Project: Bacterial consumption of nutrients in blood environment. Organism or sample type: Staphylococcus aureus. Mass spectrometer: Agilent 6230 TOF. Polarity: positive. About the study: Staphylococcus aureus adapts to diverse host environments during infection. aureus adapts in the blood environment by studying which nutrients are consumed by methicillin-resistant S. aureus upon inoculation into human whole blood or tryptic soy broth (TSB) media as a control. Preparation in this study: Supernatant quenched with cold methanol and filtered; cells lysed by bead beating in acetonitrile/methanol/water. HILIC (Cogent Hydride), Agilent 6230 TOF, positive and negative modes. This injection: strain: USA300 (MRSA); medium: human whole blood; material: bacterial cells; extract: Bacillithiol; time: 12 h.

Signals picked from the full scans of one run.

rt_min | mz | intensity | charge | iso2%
1.06 | 283.272 | 7.1e4 | - | -
1.06 | 180.104 | 6.6e4 | - | -
1.06 | 235.174 | 5.8e4 | - | -
1.06 | 339.244 | 5.5e4 | - | -
1.06 | 249.190 | 5.3e4 | - | -
1.06 | 266.287 | 5.0e4 | - | -
1.08 | 250.123 | 2.7e6 | 1 | 2
1.08 | 277.186 | 9.9e4 | - | -
1.08 | 227.202 | 7.3e4 | - | -
1.08 | 505.409 | 5.2e4 | - | -
1.08 | 269.249 | 5.1e4 | - | -
1.08 | 253.182 | 4.9e4 | - | -
1.09 | 369.356 | 5.8e5 | 1 | 6
1.09 | 195.108 | 1.6e5 | 1 | -
1.09 | 267.180 | 1.4e5 | - | -
1.09 | 191.178 | 6.8e4 | - | -
1.09 | 310.314 | 5.8e4 | - | -
1.11 | 338.347 | 8.7e5 | - | -
1.11 | 432.243 | 6.6e5 | 1 | 4
1.11 | 453.173 | 5.4e5 | 1 | 12
1.11 | 437.199 | 4.1e5 | 1 | -
1.11 | 415.219 | 1.9e5 | 1 | -
1.11 | 336.329 | 1.1e5 | 1 | -
1.11 | 354.340 | 6.7e4 | - | -
1.11 | 376.320 | 6.4e4 | - | -
1.13 | 353.232 | 4.9e5 | 1 | -
1.13 | 544.367 | 3.2e5 | 1 | -
1.13 | 404.213 | 1.8e5 | - | -
1.13 | 183.153 | 1.6e5 | - | -
1.13 | 341.265 | 5.4e4 | - | -
1.14 | 369.219 | 9.8e4 | - | -
1.14 | 516.337 | 7.5e4 | - | -
1.16 | 286.150 | 9.2e4 | - | -
1.16 | 480.218 | 8.3e4 | - | -
1.16 | 110.097 | 4.9e4 | - | -
1.18 | 139.111 | 1.5e5 | - | -
1.18 | 513.143 | 9.6e4 | 1 | -
1.18 | 529.118 | 6.7e4 | - | -
1.19 | 166.089 | 4.0e5 | 1 | -
1.19 | 371.248 | 3.0e5 | 1 | -
1.19 | 228.200 | 2.2e5 | - | -
1.19 | 361.146 | 1.7e5 | 1 | -
1.19 | 322.083 | 9.5e4 | - | -
1.19 | 387.220 | 9.3e4 | - | -
1.19 | 250.182 | 9.1e4 | - | -
1.19 | 339.124 | 6.6e4 | - | -
1.19 | 244.195 | 6.3e4 | - | -
1.19 | 317.141 | 6.1e4 | - | -
1.19 | 450.324 | 5.9e4 | 1 | -
1.19 | 344.068 | 5.8e4 | - | -
1.19 | 245.134 | 5.0e4 | - | -
1.23 | 792.607 | 1.4e5 | 1 | 17
1.23 | 183.092 | 5.9e4 | - | -
1.24 | 105.090 | 8.6e5 | - | -
1.24 | 152.072 | 2.9e5 | 1 | -
1.24 | 123.083 | 9.8e4 | - | -
1.24 | 127.112 | 9.2e4 | - | -
1.24 | 174.118 | 6.6e4 | - | -
1.24 | 57.070 | 5.8e4 | - | -
1.26 | 105.043 | 1.9e6 | 1 | -
1.26 | 122.058 | 1.7e6 | - | -
1.26 | 79.990 | 7.9e5 | 1 | -
1.26 | 81.031 | 6.5e5 | 1 | -
1.26 | 97.005 | 4.8e5 | 1 | 8
1.26 | 138.034 | 1.8e5 | - | -
1.26 | 146.071 | 1.8e5 | - | -
1.26 | 121.016 | 1.5e5 | - | -
1.26 | 145.124 | 1.2e5 | - | -
1.26 | 139.118 | 1.1e5 | - | -
1.26 | 155.051 | 5.0e4 | - | -
1.28 | 64.016 | 1.2e6 | 1 | -
1.28 | 122.094 | 1.1e6 | - | -
1.28 | 139.074 | 3.8e5 | 1 | -
1.28 | 163.087 | 2.6e5 | 1 | -
1.28 | 212.097 | 2.0e5 | - | -
1.28 | 180.104 | 1.4e5 | - | -
1.28 | 249.060 | 8.3e4 | - | -
1.29 | 295.292 | 6.7e5 | 1 | 36
1.29 | 287.106 | 6.2e5 | 1 | -
1.29 | 303.079 | 5.7e5 | 1 | 9
1.29 | 265.124 | 2.6e5 | - | -
1.29 | 394.275 | 1.4e5 | - | -
1.29 | 229.145 | 1.2e5 | - | -
1.29 | 163.129 | 9.5e4 | - | -
1.29 | 287.227 | 8.4e4 | - | -
1.29 | 109.101 | 7.8e4 | - | -
1.29 | 196.101 | 7.4e4 | - | -
1.31 | 143.119 | 2.3e5 | 1 | -
1.31 | 160.135 | 2.2e5 | - | -
1.31 | 146.118 | 1.5e5 | - | -
1.31 | 113.097 | 1.0e5 | - | -
1.31 | 186.062 | 8.7e4 | 1 | -
1.31 | 148.127 | 7.9e4 | - | -
1.31 | 85.083 | 5.2e4 | - | -
1.31 | 55.053 | 5.2e4 | - | -
1.33 | 111.117 | 1.1e6 | 1 | -
1.33 | 129.125 | 6.3e5 | - | -
1.33 | 170.156 | 3.0e5 | - | -
1.33 | 220.122 | 2.3e5 | 1 | -
1.33 | 537.399 | 1.6e5 | - | -
1.33 | 187.172 | 1.6e5 | - | -
1.33 | 69.070 | 1.3e5 | - | -
1.33 | 385.225 | 1.2e5 | 1 | -
1.33 | 242.105 | 8.7e4 | - | -
1.33 | 207.163 | 5.1e4 | - | -
1.34 | 483.356 | 9.1e4 | 1 | -
1.36 | 425.316 | 1.4e5 | 1 | -
1.36 | 553.374 | 1.4e5 | 1 | 18
1.36 | 81.988 | 5.9e4 | - | -
1.36 | 563.379 | 5.5e4 | - | -
1.38 | 190.109 | 1.4e5 | - | -
1.39 | 767.200 | 1.6e5 | 1 | -
1.39 | 309.232 | 1.2e5 | - | -
1.41 | 690.113 | 6.5e5 | 1 | 46
1.41 | 674.140 | 3.6e5 | 1 | 41
1.41 | 669.183 | 1.0e5 | 1 | 43
1.43 | 132.067 | 1.8e5 | - | -
1.43 | 215.130 | 9.0e4 | 1 | -
1.44 | 84.081 | 6.7e5 | - | -
1.44 | 135.104 | 8.0e4 | - | -
1.44 | 148.132 | 7.0e4 | - | -
1.46 | 127.051 | 1.2e5 | - | -
1.49 | 505.339 | 1.6e5 | 1 | 8
1.49 | 178.126 | 1.5e5 | - | -
1.51 | 516.248 | 4.4e5 | 1 | 8
1.51 | 389.256 | 4.3e5 | 1 | -
1.51 | 447.298 | 3.6e5 | 1 | -
1.51 | 273.172 | 3.1e5 | 1 | -
1.51 | 211.148 | 2.7e5 | - | -
1.51 | 251.189 | 1.7e5 | - | -
1.51 | 463.272 | 1.0e5 | - | -
1.51 | 131.106 | 8.6e4 | - | -
1.51 | 442.343 | 6.2e4 | - | -
1.51 | 272.262 | 5.9e4 | - | -
1.51 | 405.230 | 5.4e4 | - | -
1.51 | 521.315 | 5.3e4 | 1 | -
1.51 | 252.181 | 5.2e4 | - | -
1.51 | 269.191 | 5.0e4 | - | -
1.53 | 130.051 | 3.8e6 | 1 | -
1.53 | 188.095 | 1.9e6 | 1 | -
1.53 | 745.223 | 1.4e6 | 1 | 13
1.53 | 616.181 | 1.0e6 | 1 | 9
1.53 | 876.295 | 1.0e6 | 1 | 18
1.53 | 367.246 | 9.3e5 | 1 | 4
1.53 | 171.079 | 8.5e5 | - | -
1.53 | 662.222 | 6.2e5 | 1 | 10
1.53 | 657.207 | 5.3e5 | 1 | 11
1.53 | 676.236 | 4.8e5 | 1 | 9
1.53 | 860.299 | 4.6e5 | 1 | 18
1.53 | 844.272 | 4.5e5 | 1 | 19
1.53 | 331.214 | 4.4e5 | 1 | 3
1.53 | 675.223 | 2.0e5 | - | -
1.53 | 261.128 | 1.8e5 | 1 | -
1.53 | 84.044 | 1.7e5 | - | -
1.53 | 743.226 | 8.6e4 | 1 | -
1.53 | 172.086 | 8.0e4 | - | -
1.53 | 176.097 | 7.1e4 | - | -
1.53 | 874.296 | 6.7e4 | 1 | -
1.53 | 614.182 | 6.6e4 | 1 | -
1.53 | 660.224 | 5.3e4 | - | -
1.53 | 132.063 | 5.1e4 | - | -
1.53 | 259.099 | 5.1e4 | - | -
1.54 | 171.188 | 6.2e5 | - | -
1.54 | 192.035 | 5.9e5 | 1 | 5
1.54 | 826.314 | 3.4e5 | 1 | 15
1.54 | 188.203 | 2.5e5 | 1 | -
1.54 | 229.106 | 1.6e5 | - | -
1.54 | 440.217 | 1.2e5 | 1 | -
1.54 | 605.145 | 6.9e4 | - | -
1.56 | 130.160 | 1.4e7 | 1 | -
1.56 | 651.149 | 5.1e5 | 1 | 38
1.56 | 714.156 | 4.4e5 | 1 | 10
1.56 | 478.326 | 3.9e5 | 1 | -
1.56 | 411.051 | 8.9e4 | - | -
1.56 | 781.307 | 7.4e4 | 1 | 42
1.56 | 368.429 | 7.1e4 | - | -
1.56 | 176.040 | 4.9e4 | - | -
1.58 | 426.363 | 6.3e5 | 1 | -
1.58 | 448.346 | 2.0e5 | 1 | -
1.58 | 428.377 | 1.9e5 | - | -
1.58 | 328.289 | 1.1e5 | 1 | -
1.58 | 450.360 | 7.9e4 | 1 | -
1.58 | 202.219 | 5.0e4 | - | -
1.59 | 59.050 | 1.4e7 | - | -
1.59 | 400.347 | 2.5e5 | 1 | -
1.59 | 424.347 | 2.0e5 | - | -
1.59 | 186.224 | 1.8e5 | 1 | -
1.59 | 471.109 | 1.3e5 | 1 | 64
1.59 | 73.065 | 1.0e5 | - | -
1.59 | 148.127 | 8.1e4 | - | -
1.61 | 117.091 | 7.6e6 | - | -
1.61 | 100.076 | 2.1e6 | - | -
1.61 | 133.088 | 2.4e5 | - | -
1.61 | 75.079 | 1.4e5 | - | -
1.63 | 157.028 | 2.0e6 | 1 | -
1.63 | 98.984 | 1.4e6 | - | -
1.63 | 88.076 | 7.2e5 | - | -
1.63 | 104.070 | 3.7e5 | - | -
1.63 | 75.044 | 3.6e5 | - | -
1.63 | 197.131 | 2.8e5 | - | -
